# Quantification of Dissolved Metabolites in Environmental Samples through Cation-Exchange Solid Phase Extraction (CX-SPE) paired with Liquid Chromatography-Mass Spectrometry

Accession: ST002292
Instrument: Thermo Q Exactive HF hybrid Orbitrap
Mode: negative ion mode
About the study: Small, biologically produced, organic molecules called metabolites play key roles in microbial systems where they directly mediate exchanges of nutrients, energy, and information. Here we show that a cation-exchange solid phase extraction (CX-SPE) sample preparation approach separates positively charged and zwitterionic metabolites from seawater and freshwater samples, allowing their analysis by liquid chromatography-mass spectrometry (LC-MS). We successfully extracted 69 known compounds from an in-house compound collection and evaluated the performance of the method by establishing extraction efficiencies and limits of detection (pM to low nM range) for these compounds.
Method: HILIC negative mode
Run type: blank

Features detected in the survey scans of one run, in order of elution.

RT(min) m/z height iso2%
12.12 199.074 5.7e4 -
12.12 141.066 4.3e4 -
12.14 322.887 8.0e4 -
12.17 125.899 9.6e4 -
12.17 199.007 4.5e4 -
12.20 115.050 4.2e4 -
12.22 94.997 4.5e4 -
12.24 114.004 2.2e5 -
12.24 199.018 1.2e5 -
12.24 184.020 7.0e4 -
12.25 61.036 7.0e4 -
12.25 134.865 6.2e4 -
12.27 123.901 1.9e5 -
12.27 114.935 8.9e4 -
12.30 348.870 4.6e4 -
12.32 61.001 3.3e5 -
12.32 122.035 3.0e5 -
12.32 150.030 9.0e4 -
12.32 94.963 4.1e4 -
12.33 428.851 4.1e4 -
12.35 61.017 9.9e4 -
12.35 272.884 7.0e4 -
12.37 74.961 5.5e4 -
12.37 241.085 4.4e4 -
12.38 181.014 3.0e5 -
12.38 90.009 1.8e5 -
12.38 161.045 1.7e5 -
12.38 121.040 1.4e5 -
12.38 114.935 1.1e5 -
12.38 193.014 1.0e5 -
12.38 160.062 9.8e4 -
12.38 159.030 7.8e4 -
12.38 133.059 7.4e4 -
12.38 115.014 6.1e4 -
12.38 151.051 5.5e4 -
12.38 243.100 5.0e4 -
12.38 237.090 4.5e4 -
12.38 230.105 4.1e4 -
12.40 89.013 9.6e4 -
12.40 132.867 7.7e4 -
12.40 212.133 6.2e4 -
12.40 149.024 4.5e4 -
12.40 162.030 4.4e4 -
12.40 172.051 4.3e4 -
12.45 144.975 1.8e5 -
12.47 125.899 8.8e4 -
12.47 119.946 7.3e4 -
12.50 122.024 4.6e4 -
12.53 114.935 8.3e4 -
12.53 113.023 5.5e4 -
12.55 177.040 9.9e4 -
12.55 166.014 9.7e4 -
12.55 346.873 5.3e4 -
12.55 416.843 4.4e4 -
12.56 61.002 1.1e5 -
12.60 125.899 8.0e4 -
12.60 61.027 6.2e4 -
12.60 61.005 4.7e4 -
12.62 329.125 5.0e4 -
12.62 173.035 4.4e4 -
12.62 107.037 4.3e4 -
12.63 391.124 1.0e5 -
12.63 397.114 9.5e4 -
12.63 114.935 9.0e4 -
12.63 212.018 7.4e4 -
12.63 139.937 4.7e4 -
12.65 141.000 1.4e5 -
12.68 375.132 3.0e5 -
12.68 416.146 2.8e5 -
12.68 122.035 2.3e5 -
12.68 481.096 9.1e4 -
12.68 503.079 5.2e4 -
12.68 388.123 5.1e4 -
12.68 122.071 4.6e4 -
12.70 399.156 5.4e4 -
12.70 242.997 4.7e4 -
12.73 115.029 5.8e4 -
12.73 132.020 4.6e4 -
12.75 90.009 3.3e5 -
12.75 160.051 1.5e5 -
12.75 116.024 1.5e5 -
12.75 89.013 1.4e5 -
12.75 173.083 1.4e5 -
12.75 216.089 1.3e5 -
12.75 183.067 1.0e5 -
12.75 185.083 1.0e5 -
12.75 203.094 9.1e4 -
12.75 211.074 7.3e4 -
12.75 142.040 6.9e4 -
12.75 158.035 6.3e4 -
12.75 155.036 6.1e4 -
12.75 129.019 6.1e4 -
12.75 117.045 6.0e4 -
12.75 215.094 5.9e4 -
12.75 230.105 5.9e4 -
12.75 229.084 5.8e4 -
12.75 237.090 5.6e4 -
12.75 226.074 5.3e4 -
12.75 188.094 5.0e4 -
12.75 170.046 4.9e4 -
12.75 149.054 4.7e4 -
12.75 197.083 4.7e4 -
12.75 240.089 4.6e4 -
12.75 242.105 4.4e4 -
12.75 232.084 4.3e4 -
12.75 172.071 4.1e4 -
12.78 154.062 5.3e4 -
12.78 76.003 5.1e4 -
12.78 157.011 4.2e4 -
12.79 192.998 1.0e5 -
12.79 158.072 8.4e4 -
12.79 199.062 6.7e4 -
12.79 255.100 6.6e4 -
12.79 180.077 5.8e4 -
12.79 199.074 4.5e4 -
12.79 148.062 4.5e4 -
12.79 217.073 4.3e4 -
12.79 223.073 4.2e4 -
12.81 102.027 1.4e5 -
12.81 143.026 5.9e4 -
12.83 175.024 1.0e5 -
12.83 232.991 5.6e4 -
12.84 120.037 1.4e5 -
12.88 61.001 2.8e5 -
12.88 226.995 5.2e4 -
12.89 212.130 5.4e4 -
12.91 170.009 5.1e4 -
12.94 61.996 2.9e5 -
12.94 101.023 9.6e4 -
12.94 227.097 4.8e4 -
12.96 194.906 2.6e5 -
12.96 286.891 5.3e4 -
12.96 117.928 4.4e4 -
12.96 134.894 4.1e4 -
12.99 145.014 7.1e4 -
13.02 122.035 2.1e5 -
13.02 94.029 1.4e5 -
13.02 182.009 9.3e4 -
13.02 227.105 5.4e4 -
13.06 166.957 2.0e5 -
13.09 141.000 1.4e5 -
13.10 91.021 1.2e5 -
13.10 61.027 7.1e4 -
13.12 80.011 2.7e5 -
13.12 122.035 2.4e5 -
13.12 416.843 5.6e4 -
13.12 76.003 5.3e4 -
13.12 157.086 4.9e4 -
13.14 61.003 6.9e4 -
13.14 212.016 5.6e4 -
13.14 152.035 4.2e4 -
13.15 377.984 8.0e4 -
13.17 122.035 2.6e5 -
13.17 125.899 1.0e5 -
13.17 158.072 6.2e4 -
13.17 191.019 5.6e4 -
13.17 157.012 5.3e4 -
13.17 170.028 4.1e4 -
13.19 146.965 2.1e5 -
13.19 210.060 1.5e5 -
13.19 118.951 5.0e4 -
13.19 124.001 4.6e4 -
13.20 61.116 1.7e5 -
13.20 212.878 6.0e4 -
13.22 114.935 1.1e5 -
13.22 212.132 7.1e4 -
13.23 80.916 7.7e4 -
13.25 61.996 2.8e5 -
13.25 92.927 5.2e4 -
13.25 145.983 5.0e4 -
13.27 61.010 4.5e4 -
13.28 113.035 9.4e4 -
13.28 235.122 5.4e4 -
13.30 294.904 3.0e5 -
13.30 244.906 1.1e5 -
13.30 310.879 9.8e4 -
13.30 350.871 7.2e4 -
13.32 139.937 4.3e4 -
13.32 197.083 4.2e4 -
13.33 90.009 2.8e5 -
13.33 189.078 2.2e5 -
13.33 121.040 1.7e5 -
13.33 144.056 1.7e5 -
13.33 202.074 1.6e5 -
13.33 198.079 1.5e5 -
13.33 173.083 1.4e5 -
13.33 119.024 1.3e5 -
13.33 146.035 1.3e5 -
13.33 164.046 1.2e5 -
13.33 89.013 1.2e5 -
13.33 135.056 1.2e5 -
13.33 210.079 1.1e5 -
13.33 152.046 9.6e4 -
13.33 228.089 9.3e4 -
13.33 178.062 9.2e4 -
13.33 165.078 8.9e4 -
13.33 108.039 8.8e4 -
13.33 174.067 8.6e4 -
13.33 196.063 8.4e4 -
13.33 158.047 7.7e4 -
13.33 95.060 6.5e4 -
13.33 229.084 6.5e4 -
13.33 188.094 6.3e4 -
13.33 78.918 6.3e4 -
13.33 158.035 6.2e4 -
13.33 143.035 6.0e4 -
13.33 117.020 6.0e4 -
13.33 169.052 5.6e4 -
13.33 117.045 5.5e4 -
13.33 151.062 5.2e4 -
13.33 199.074 5.2e4 -
13.33 172.051 5.0e4 -
13.33 176.046 4.7e4 -
13.33 241.085 4.4e4 -
13.33 223.074 4.2e4 -
13.33 132.020 4.2e4 -
13.33 269.117 4.1e4 -
13.35 212.131 7.8e4 -
13.35 122.072 5.4e4 -
13.35 76.987 5.1e4 -
13.35 185.046 5.1e4 -
13.35 176.057 4.7e4 -
13.36 95.024 2.2e5 -
13.36 135.030 5.7e4 -
13.36 137.046 5.5e4 -
13.36 115.050 4.2e4 -
13.36 227.099 4.1e4 -
13.38 61.017 8.2e4 -
13.38 417.976 5.4e4 -
13.38 171.102 4.3e4 -
13.40 115.003 1.8e5 -
13.40 163.024 1.4e5 -
13.40 89.023 7.9e4 -
13.40 212.016 6.1e4 -
13.41 104.024 7.1e4 -
13.41 203.057 4.1e4 -
13.43 61.997 2.6e5 -
13.43 61.027 6.4e4 -
13.45 61.001 3.3e5 -
13.45 74.961 4.2e4 -
13.46 440.861 8.3e4 -
13.49 79.029 5.4e4 -
13.51 61.116 2.0e5 -
13.51 268.925 1.1e5 -
13.51 92.927 4.4e4 -
13.53 101.980 5.4e4 -
13.54 125.899 7.1e4 -
13.54 180.926 5.4e4 -
13.54 178.934 4.2e4 -
13.56 66.009 2.5e5 -
13.56 181.014 2.0e5 -
13.56 141.000 1.2e5 -
13.56 204.913 1.2e5 -
13.56 166.022 9.2e4 -
13.58 61.036 6.2e4 -
13.58 107.986 4.5e4 -
13.59 227.097 4.2e4 -
13.61 98.966 4.1e4 -
13.63 139.006 1.5e5 -
13.63 336.328 5.1e4 -
13.63 193.035 4.3e4 -
13.64 400.869 1.7e5 -
13.64 238.998 8.1e4 -
13.64 506.833 4.1e4 -
13.67 61.026 5.5e4 -
13.71 334.897 2.2e5 -
13.71 61.002 1.9e5 -
13.74 152.986 1.5e5 -
13.74 212.017 6.4e4 -
13.76 61.027 5.3e4 -
13.76 205.073 4.5e4 -
13.81 246.898 4.9e4 -
13.81 227.100 4.7e4 -
13.82 212.133 6.0e4 -
13.84 122.035 2.5e5 -
13.84 96.969 1.4e5 -
13.84 215.002 8.0e4 -
13.92 114.935 8.9e4 -
13.92 281.052 5.7e4 -
13.95 125.899 7.0e4 -
13.97 155.988 5.4e4 -
13.97 241.085 4.5e4 -
14.00 137.940 2.3e5 -
14.02 200.986 2.5e5 -
14.03 122.035 3.3e5 -
14.03 105.045 3.3e5 -
14.03 61.001 2.2e5 -
14.03 99.989 1.4e5 -
14.03 226.995 9.7e4 -
14.03 114.935 8.6e4 -
14.03 116.959 6.7e4 -
14.03 117.020 6.5e4 -
14.07 61.027 5.3e4 -
14.08 138.978 4.9e4 -
14.10 116.034 4.7e4 -
14.12 61.027 4.4e4 -
14.17 194.906 1.2e5 -
14.18 122.035 2.7e5 -
14.20 180.981 5.1e4 -
14.20 84.990 4.4e4 -
14.22 212.017 6.1e4 -
14.23 139.006 1.3e5 -
14.23 229.084 4.8e4 -
14.25 61.997 2.7e5 -
14.27 61.005 4.3e4 -
14.28 136.942 1.5e5 -
14.28 61.116 1.5e5 -
14.30 125.899 6.6e4 -
14.30 95.060 4.7e4 -
14.31 110.939 9.0e4 -
14.31 61.017 7.4e4 -
14.33 100.490 9.1e4 -
14.37 66.009 3.1e5 -
14.37 108.019 2.2e5 -
14.37 118.998 2.0e5 -
14.37 65.997 2.0e5 -
14.37 67.029 1.1e5 -
14.37 114.935 9.9e4 -
14.37 166.062 9.9e4 -
14.37 127.050 9.3e4 -
14.37 76.003 8.7e4 -
14.37 160.062 8.3e4 -
14.37 174.067 8.2e4 -
14.37 174.078 7.2e4 -
14.37 76.987 7.2e4 -
14.37 109.941 5.6e4 -
14.37 162.030 4.2e4 -
14.38 95.024 3.3e5 -
14.38 189.078 3.1e5 -
14.38 162.067 3.0e5 -
14.38 110.035 3.0e5 -
14.38 93.008 2.9e5 -
14.38 147.067 2.9e5 -
14.38 149.009 2.6e5 -
14.38 98.024 2.5e5 -
14.38 172.062 2.5e5 -
14.38 138.067 2.4e5 -
14.38 177.078 2.4e5 -
14.38 121.040 2.3e5 -
14.38 149.046 2.3e5 -
14.38 187.062 2.3e5 -
14.38 116.024 2.2e5 -
14.38 144.056 2.1e5 -
14.38 202.074 2.0e5 -
14.38 146.072 2.0e5 -
14.38 173.083 2.0e5 -
14.38 160.051 1.9e5 -
14.38 173.046 1.8e5 -
14.38 190.073 1.8e5 -
14.38 210.079 1.8e5 -
14.38 216.089 1.7e5 -
14.38 96.056 1.7e5 -
14.38 137.035 1.7e5 -
14.38 119.024 1.6e5 -
14.38 161.046 1.6e5 -
14.38 184.062 1.5e5 -
14.38 138.030 1.5e5 -
14.38 201.078 1.5e5 -
14.38 135.056 1.4e5 -
14.38 183.067 1.4e5 -
14.38 134.072 1.3e5 -
14.38 185.083 1.2e5 -
14.38 111.019 1.1e5 -
14.38 196.062 1.1e5 -
14.38 152.046 1.1e5 -
14.38 161.083 1.1e5 -
14.38 188.057 1.1e5 -
14.38 156.056 1.1e5 -
14.38 228.089 1.1e5 -
14.38 200.094 1.0e5 -
14.38 225.090 1.0e5 -
14.38 191.094 1.0e5 -
14.38 158.047 1.0e5 -
14.38 150.030 9.8e4 -
14.38 120.019 9.0e4 -
14.38 164.082 9.0e4 -
14.38 243.100 8.8e4 -
14.38 203.093 8.8e4 -
14.38 178.062 8.8e4 -
14.38 115.029 8.5e4 -
14.38 117.020 8.4e4 -
14.38 94.004 8.3e4 -
14.38 205.073 8.3e4 -
14.38 123.019 8.2e4 -
14.38 165.078 8.0e4 -
14.38 155.036 7.9e4 -
14.38 179.057 7.9e4 -
14.38 117.045 7.5e4 -
14.38 237.090 7.5e4 -
14.38 191.057 7.4e4 -
14.38 135.030 7.4e4 -
14.38 158.072 7.3e4 -
14.38 139.051 7.3e4 -
14.38 182.047 7.2e4 -
14.38 230.105 6.9e4 -
14.38 241.085 6.9e4 -
14.38 226.074 6.9e4 -
14.38 193.073 6.7e4 -
14.38 151.051 6.7e4 -
14.38 143.035 6.4e4 -
